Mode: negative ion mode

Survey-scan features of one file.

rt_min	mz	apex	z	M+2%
17.94	621.640	3.1e1	-	-
17.94	318.791	3.1e1	-	-
17.94	138.908	2.7e1	-	-
17.94	259.874	2.7e1	-	-
17.94	245.800	2.7e1	-	-
17.94	278.850	2.5e1	-	-
17.94	816.570	2.1e1	-	-
17.94	191.931	2.0e1	-	-
17.94	761.580	4.8e1	-	-
17.94	650.636	3.8e1	-	-
17.94	465.777	3.5e1	-	-
17.94	186.874	3.4e1	-	-
17.94	129.883	3.2e1	-	-
17.94	324.767	3.1e1	-	-
17.94	704.615	2.9e1	-	-
17.94	948.463	2.8e1	-	-
17.94	872.495	2.7e1	-	-
17.94	162.931	2.5e1	-	-
17.94	810.525	2.4e1	-	-
17.95	759.572	6.2e1	-	-
17.95	508.706	4.9e1	-	-
17.95	673.633	4.8e1	-	-
17.95	771.576	4.3e1	-	-
17.95	843.511	4.1e1	-	-
17.95	376.792	3.9e1	-	-
17.95	207.837	3.8e1	-	-
17.95	786.543	3.5e1	-	-
17.95	190.871	3.1e1	-	-
17.95	839.505	2.6e1	-	-
17.96	566.710	6.0e1	-	-
17.96	421.789	5.8e1	-	-
17.96	788.559	5.3e1	-	-
17.96	363.790	4.2e1	-	-
17.96	669.626	4.1e1	-	-
17.96	580.652	3.9e1	-	-
17.96	625.637	3.8e1	-	-
17.96	467.772	3.5e1	-	-
17.96	556.694	3.3e1	-	-
17.96	380.786	2.4e1	-	-
17.96	433.728	2.3e1	-	-
